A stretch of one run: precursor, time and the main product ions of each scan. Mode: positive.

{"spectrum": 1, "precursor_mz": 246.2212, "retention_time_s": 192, "mz": [134.0930, 168.9875, 173.1003, 187.1078, 189.1525, 190.1584, 225.1237, 227.1079, 244.2060, 246.2208], "rel": [6, 5, 4, 4, 4, 4, 4, 4, 8, 100]}

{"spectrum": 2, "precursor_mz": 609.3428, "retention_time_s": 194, "mz": [100.1092, 134.0948, 150.9696, 237.1185, 242.1797, 509.3067, 528.7864, 534.2009, 606.2520, 609.3367], "rel": [12, 24, 13, 15, 12, 12, 20, 12, 12, 100]}

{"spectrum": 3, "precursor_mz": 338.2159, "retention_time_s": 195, "mz": [108.0787, 109.0634, 137.0931, 212.1497, 261.1052, 302.2101, 303.1461, 318.1561, 336.2532, 338.2149], "rel": [2, 2, 2, 2, 1, 1, 2, 1, 57, 100]}

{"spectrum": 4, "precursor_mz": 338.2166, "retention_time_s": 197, "mz": [129.0691, 237.1117, 257.9777, 259.9776, 272.1975, 301.2155, 318.2430, 335.2096, 336.2541, 338.2133], "rel": [4, 5, 9, 4, 4, 8, 6, 4, 28, 100]}

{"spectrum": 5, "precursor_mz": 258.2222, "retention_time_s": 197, "mz": [101.9488, 122.0731, 146.0988, 156.0249, 160.1115, 174.1275, 203.1813, 216.1777, 256.2109, 258.2196], "rel": [6, 7, 16, 6, 19, 7, 6, 11, 9, 100]}

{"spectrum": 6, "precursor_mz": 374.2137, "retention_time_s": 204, "mz": [161.0594, 166.0663, 226.9492, 246.0952, 293.1316, 353.2670, 354.2704, 356.2919, 372.2848, 374.2082], "rel": [10, 14, 10, 9, 10, 12, 10, 9, 25, 100]}

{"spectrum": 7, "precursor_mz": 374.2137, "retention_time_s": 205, "mz": [161.0518, 166.0663, 211.0637, 220.1199, 273.1865, 336.2704, 353.2579, 363.1245, 372.2946, 374.2111], "rel": [8, 7, 7, 8, 7, 14, 11, 9, 9, 100]}

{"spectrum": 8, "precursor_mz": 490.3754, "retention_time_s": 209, "mz": [142.0953, 358.2623, 359.2682, 388.2687, 424.1598, 456.3646, 457.3734, 472.3604, 473.3679, 490.3743], "rel": [12, 7, 6, 8, 8, 28, 10, 49, 19, 100]}

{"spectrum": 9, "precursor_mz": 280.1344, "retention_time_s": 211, "mz": [149.0220, 155.0789, 197.9830, 203.1051, 204.1081, 209.0807, 210.0872, 237.1143, 252.1367, 280.1324], "rel": [5, 5, 5, 12, 6, 6, 8, 12, 6, 100]}

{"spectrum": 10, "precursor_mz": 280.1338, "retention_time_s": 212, "mz": [147.1135, 180.0728, 210.0893, 223.1185, 225.0133, 237.1726, 239.1261, 251.1340, 252.1353, 280.1313], "rel": [5, 7, 10, 5, 6, 7, 5, 9, 17, 100]}

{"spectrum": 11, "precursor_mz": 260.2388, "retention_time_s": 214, "mz": [89.9090, 130.0453, 160.1070, 181.1148, 206.1593, 209.0990, 230.0752, 240.2292, 246.2181, 260.2361], "rel": [9, 8, 13, 8, 8, 9, 8, 9, 14, 100]}

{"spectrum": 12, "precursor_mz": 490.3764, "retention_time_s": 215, "mz": [162.1122, 234.1321, 304.2124, 358.2572, 388.2657, 456.3659, 457.3698, 472.3622, 473.3642, 490.3724], "rel": [5, 5, 6, 7, 9, 34, 8, 66, 22, 100]}

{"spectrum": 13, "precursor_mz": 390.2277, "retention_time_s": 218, "mz": [149.0196, 165.0906, 198.7624, 247.1674, 262.0160, 263.1316, 265.1375, 362.8401, 374.2242, 390.2235], "rel": [11, 10, 10, 10, 11, 10, 10, 11, 13, 100]}

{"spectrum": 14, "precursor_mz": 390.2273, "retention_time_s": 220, "mz": [135.0776, 152.1041, 192.0900, 248.0631, 289.2528, 327.2300, 329.2096, 374.2235, 388.2157, 390.2241], "rel": [12, 11, 11, 11, 11, 10, 10, 11, 14, 100]}

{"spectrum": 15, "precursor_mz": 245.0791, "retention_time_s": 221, "mz": [101.0023, 116.0316, 153.0382, 162.9774, 177.0957, 202.0843, 203.1032, 204.1238, 229.0709, 245.0763], "rel": [8, 10, 9, 14, 8, 9, 12, 10, 9, 100]}

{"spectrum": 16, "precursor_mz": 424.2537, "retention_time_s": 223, "mz": [199.0679, 227.1448, 245.0722, 334.2203, 352.2292, 353.2333, 354.2252, 367.1765, 422.2375, 424.2490], "rel": [2, 4, 2, 3, 30, 12, 3, 2, 11, 100]}

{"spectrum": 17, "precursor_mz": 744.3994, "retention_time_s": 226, "mz": [203.1839, 256.1873, 257.1864, 343.1534, 464.2749, 563.5361, 572.3566, 603.5406, 706.0745, 744.3929], "rel": [8, 19, 10, 7, 7, 7, 7, 7, 7, 100]}

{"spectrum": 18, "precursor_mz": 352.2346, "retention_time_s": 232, "mz": [109.0634, 207.1002, 222.1200, 226.1825, 276.0973, 334.2373, 335.2355, 349.1953, 350.2318, 352.2307], "rel": [5, 2, 2, 3, 4, 11, 3, 2, 3, 100]}

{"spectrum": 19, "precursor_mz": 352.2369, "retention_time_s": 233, "mz": [108.0805, 109.0627, 129.0713, 131.0825, 159.0827, 163.1400, 175.0840, 226.1763, 260.2182, 334.2332], "rel": [28, 32, 32, 45, 31, 31, 34, 36, 32, 100]}

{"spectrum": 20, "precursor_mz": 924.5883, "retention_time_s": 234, "mz": [100.1095, 210.1574, 241.1541, 342.2006, 368.2560, 369.2543, 695.4692, 696.4642, 922.0118, 923.0241], "rel": [13, 8, 15, 9, 14, 22, 12, 9, 100, 15]}

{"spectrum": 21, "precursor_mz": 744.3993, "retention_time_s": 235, "mz": [256.1948, 313.1509, 384.1884, 385.2060, 400.2161, 426.2354, 483.2691, 606.3314, 727.4470, 744.3928], "rel": [5, 2, 7, 2, 3, 4, 3, 2, 2, 100]}

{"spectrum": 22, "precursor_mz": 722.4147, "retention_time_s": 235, "mz": [134.0938, 134.1192, 170.9572, 234.1497, 262.1397, 263.1427, 291.1740, 361.2090, 593.3277, 594.3356], "rel": [22, 12, 11, 13, 52, 14, 14, 35, 100, 63]}

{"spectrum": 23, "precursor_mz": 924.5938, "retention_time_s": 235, "mz": [130.1173, 227.1771, 241.1570, 368.2534, 369.2557, 455.3127, 556.3183, 695.4604, 922.0074, 923.0036], "rel": [16, 18, 28, 49, 17, 16, 11, 41, 100, 21]}

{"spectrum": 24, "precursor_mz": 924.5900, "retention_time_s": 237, "mz": [100.1112, 241.1532, 368.2523, 369.2586, 545.9642, 695.4675, 696.4660, 922.0107, 923.0228, 924.5809], "rel": [12, 16, 28, 11, 11, 25, 10, 100, 23, 11]}

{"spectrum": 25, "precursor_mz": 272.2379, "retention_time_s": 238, "mz": [135.0824, 146.0961, 147.1022, 160.1110, 161.1166, 174.1256, 197.0160, 216.1751, 230.9378, 272.2366], "rel": [2, 6, 6, 10, 3, 4, 3, 3, 2, 100]}

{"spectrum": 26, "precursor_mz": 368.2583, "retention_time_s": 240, "mz": [256.1693, 268.2628, 294.1345, 299.2634, 314.1746, 328.8922, 330.2002, 351.2682, 352.2499, 366.2077], "rel": [8, 100, 10, 8, 9, 8, 9, 9, 9, 12]}

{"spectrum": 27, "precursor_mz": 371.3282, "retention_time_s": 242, "mz": [123.1173, 171.1001, 179.1489, 235.1688, 268.2619, 269.2644, 280.9449, 352.2510, 369.2003, 371.3250], "rel": [3, 3, 3, 3, 100, 27, 3, 3, 3, 11]}

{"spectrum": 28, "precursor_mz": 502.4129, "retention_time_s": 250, "mz": [253.0379, 304.1379, 369.2377, 405.9518, 424.1780, 484.3980, 485.4002, 486.4005, 500.5414, 502.4128], "rel": [5, 5, 4, 4, 5, 100, 37, 6, 4, 52]}

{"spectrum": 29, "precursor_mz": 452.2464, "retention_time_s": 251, "mz": [287.0936, 330.2043, 331.2074, 334.3866, 344.2139, 358.2303, 386.2258, 396.1816, 450.2101, 452.2430], "rel": [2, 5, 2, 2, 3, 2, 2, 2, 2, 100]}

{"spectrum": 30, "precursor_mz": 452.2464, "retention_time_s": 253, "mz": [188.1082, 189.1579, 199.0596, 228.0357, 230.1458, 235.1658, 330.2002, 331.2005, 339.2300, 452.2437], "rel": [2, 1, 2, 1, 2, 1, 2, 3, 2, 100]}

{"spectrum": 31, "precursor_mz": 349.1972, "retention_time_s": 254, "mz": [109.0623, 113.1002, 129.0846, 131.1074, 134.0914, 185.1309, 261.1046, 297.6844, 327.1756, 334.2385], "rel": [84, 20, 21, 26, 19, 21, 19, 21, 21, 100]}

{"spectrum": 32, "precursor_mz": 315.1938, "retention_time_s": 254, "mz": [137.0568, 232.1174, 241.1585, 297.1805, 298.1847, 305.1066, 313.1740, 313.2151, 313.3187, 315.1893], "rel": [9, 6, 7, 74, 16, 6, 7, 7, 6, 100]}

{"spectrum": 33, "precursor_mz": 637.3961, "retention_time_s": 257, "mz": [319.1818, 379.2058, 435.2673, 515.3662, 524.3790, 533.3766, 534.3800, 593.4011, 594.4055, 637.3920], "rel": [2, 5, 2, 2, 2, 6, 5, 16, 8, 100]}

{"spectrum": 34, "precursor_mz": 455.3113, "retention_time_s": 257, "mz": [105.0699, 110.1061, 122.0941, 122.1279, 133.1023, 199.0795, 305.1833, 315.9831, 349.2153, 455.3075], "rel": [19, 9, 15, 9, 9, 9, 10, 11, 9, 100]}

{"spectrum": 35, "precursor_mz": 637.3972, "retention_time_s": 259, "mz": [291.1889, 351.2116, 361.2796, 379.2081, 533.3784, 534.3848, 593.3987, 594.4020, 635.4182, 637.3923], "rel": [2, 2, 2, 5, 9, 4, 7, 3, 2, 100]}

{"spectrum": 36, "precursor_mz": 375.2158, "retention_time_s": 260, "mz": [150.0630, 177.0867, 203.1051, 205.0892, 243.1349, 288.1766, 329.1716, 357.2003, 373.1963, 375.2150], "rel": [14, 10, 10, 10, 11, 15, 23, 13, 12, 100]}

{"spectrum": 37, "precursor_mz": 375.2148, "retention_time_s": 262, "mz": [175.0743, 247.0952, 262.1139, 285.1176, 288.9227, 329.1750, 357.2124, 358.2161, 373.1924, 375.2122], "rel": [24, 31, 26, 23, 22, 33, 40, 27, 23, 100]}

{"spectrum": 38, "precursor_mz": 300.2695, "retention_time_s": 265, "mz": [130.0814, 147.1002, 160.1075, 161.1199, 174.1337, 201.1292, 247.1359, 251.9053, 298.0831, 300.2665], "rel": [6, 9, 15, 7, 9, 6, 7, 7, 6, 100]}

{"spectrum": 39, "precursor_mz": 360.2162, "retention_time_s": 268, "mz": [225.1357, 272.1346, 286.1468, 305.0198, 318.1591, 321.1733, 331.7242, 358.2046, 358.3686, 360.2127], "rel": [2, 2, 2, 3, 2, 2, 2, 3, 2, 100]}

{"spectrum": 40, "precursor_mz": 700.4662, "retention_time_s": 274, "mz": [104.0682, 157.1030, 203.1059, 245.1517, 650.4233, 651.4229, 682.4507, 683.4575, 684.4618, 700.4619], "rel": [22, 10, 20, 12, 35, 11, 88, 39, 13, 100]}

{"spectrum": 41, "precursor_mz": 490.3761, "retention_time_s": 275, "mz": [162.1076, 191.1534, 204.1202, 236.1474, 256.1866, 274.1669, 288.9215, 406.1678, 456.3678, 490.3714], "rel": [18, 14, 15, 39, 14, 27, 19, 13, 25, 100]}

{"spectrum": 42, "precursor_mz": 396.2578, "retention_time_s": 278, "mz": [157.1029, 173.0976, 273.1872, 315.1908, 350.2126, 359.2212, 363.1429, 378.2426, 394.2544, 396.2525], "rel": [10, 10, 10, 10, 11, 12, 13, 100, 10, 61]}

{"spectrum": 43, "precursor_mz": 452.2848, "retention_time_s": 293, "mz": [109.0998, 255.1828, 365.8339, 373.2015, 380.2601, 381.2628, 382.2657, 386.2654, 450.2653, 452.2821], "rel": [2, 2, 2, 3, 39, 9, 2, 2, 5, 100]}

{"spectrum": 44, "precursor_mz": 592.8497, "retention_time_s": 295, "mz": [164.1056, 200.1595, 370.2312, 395.7397, 482.2491, 488.8001, 497.2992, 531.2841, 532.2891, 592.8453], "rel": [10, 11, 10, 10, 13, 9, 13, 9, 12, 100]}

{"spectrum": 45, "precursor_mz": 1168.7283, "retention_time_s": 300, "mz": [723.4432, 735.5030, 773.5170, 817.5396, 818.5291, 835.5568, 959.6160, 977.6304, 978.6312, 1168.7257], "rel": [11, 11, 10, 18, 10, 10, 16, 43, 20, 100]}

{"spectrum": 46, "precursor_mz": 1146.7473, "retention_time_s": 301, "mz": [256.1890, 257.1946, 369.2702, 581.4270, 582.4294, 583.4329, 777.5439, 778.5591, 795.5598, 796.5579], "rel": [100, 14, 10, 96, 32, 10, 19, 18, 66, 23]}

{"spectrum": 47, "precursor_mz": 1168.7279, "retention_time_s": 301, "mz": [581.4347, 603.4102, 773.5023, 817.5402, 945.6695, 959.6232, 960.6157, 977.6240, 978.6176, 1168.7198], "rel": [10, 9, 7, 21, 7, 13, 10, 52, 16, 100]}

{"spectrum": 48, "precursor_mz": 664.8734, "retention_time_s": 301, "mz": [134.0961, 278.2097, 297.1356, 338.2318, 408.1634, 496.7537, 556.3390, 557.3380, 558.3382, 576.2988], "rel": [28, 22, 16, 19, 21, 18, 100, 42, 26, 17]}

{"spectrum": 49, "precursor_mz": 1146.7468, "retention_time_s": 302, "mz": [256.1893, 257.1907, 581.4258, 582.4298, 777.5408, 795.5577, 796.5591, 797.5649, 937.6426, 1146.7393], "rel": [44, 13, 100, 26, 16, 67, 30, 13, 17, 12]}

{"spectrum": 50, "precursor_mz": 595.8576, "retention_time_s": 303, "mz": [164.1087, 180.0988, 318.7011, 377.2387, 488.2917, 592.8458, 593.3447, 593.8478, 594.3408, 595.8521], "rel": [37, 27, 25, 25, 23, 82, 95, 68, 34, 100]}

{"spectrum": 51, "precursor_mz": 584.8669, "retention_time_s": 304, "mz": [165.0616, 183.0739, 228.1981, 256.1891, 257.1938, 374.1661, 480.3063, 480.8117, 481.3127, 562.3555], "rel": [30, 20, 16, 100, 31, 36, 56, 60, 21, 21]}

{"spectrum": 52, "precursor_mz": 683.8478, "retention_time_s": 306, "mz": [170.1149, 406.6894, 471.2106, 478.2185, 487.2361, 585.7887, 601.1365, 658.8423, 659.3253, 683.8437], "rel": [13, 13, 12, 24, 29, 12, 13, 13, 17, 100]}

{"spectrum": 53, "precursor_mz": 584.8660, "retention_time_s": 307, "mz": [100.1088, 228.1934, 256.1894, 257.1913, 374.1648, 467.2833, 480.3072, 480.8107, 481.3144, 582.4325], "rel": [17, 22, 100, 18, 48, 20, 49, 32, 22, 15]}

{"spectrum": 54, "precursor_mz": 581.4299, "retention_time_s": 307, "mz": [164.1009, 256.1891, 257.1927, 374.1636, 375.1700, 409.2726, 480.3074, 480.8120, 519.3470, 581.4254], "rel": [13, 100, 11, 29, 15, 27, 62, 20, 12, 19]}

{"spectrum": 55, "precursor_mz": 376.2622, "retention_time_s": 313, "mz": [107.0532, 193.0826, 209.1507, 225.0520, 259.0824, 288.1452, 341.3045, 361.2112, 374.1840, 376.2601], "rel": [8, 12, 7, 7, 9, 8, 9, 7, 10, 100]}

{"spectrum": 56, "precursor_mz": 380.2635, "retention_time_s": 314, "mz": [101.0423, 109.1009, 133.0991, 140.0500, 142.0656, 227.1444, 274.2103, 334.2232, 352.2253, 380.2608], "rel": [1, 2, 1, 1, 2, 6, 1, 2, 3, 100]}

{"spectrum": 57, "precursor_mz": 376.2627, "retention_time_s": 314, "mz": [121.0765, 125.0263, 153.0653, 186.1452, 193.0838, 227.1454, 297.7773, 340.3002, 348.1819, 352.2290], "rel": [77, 100, 78, 74, 70, 88, 80, 81, 84, 82]}

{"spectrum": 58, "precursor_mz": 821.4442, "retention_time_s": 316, "mz": [289.1224, 304.1201, 335.1087, 337.1059, 442.1816, 443.1832, 444.1781, 583.1102, 660.4319, 818.4969], "rel": [9, 9, 38, 26, 100, 36, 59, 9, 13, 9]}

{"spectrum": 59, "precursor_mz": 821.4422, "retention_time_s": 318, "mz": [303.1277, 335.1072, 336.1098, 337.1067, 338.1140, 442.1836, 443.1882, 444.1813, 445.1856, 592.8624], "rel": [11, 60, 7, 32, 12, 100, 19, 54, 21, 9]}

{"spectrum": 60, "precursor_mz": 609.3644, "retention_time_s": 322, "mz": [254.0738, 256.1920, 487.3432, 547.3572, 565.3778, 592.3651, 606.8478, 607.3470, 607.8422, 609.3601], "rel": [7, 8, 12, 25, 8, 7, 35, 45, 22, 100]}

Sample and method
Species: Cyanobacteria
Instrument: maXis
Preparation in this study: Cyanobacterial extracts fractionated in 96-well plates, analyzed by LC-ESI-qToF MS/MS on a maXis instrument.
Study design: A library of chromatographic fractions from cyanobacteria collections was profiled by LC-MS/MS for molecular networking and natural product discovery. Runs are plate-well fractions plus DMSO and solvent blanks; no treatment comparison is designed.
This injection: method: LC-ESI-qToF MS/MS, maXis
Title: Cyanobacteria
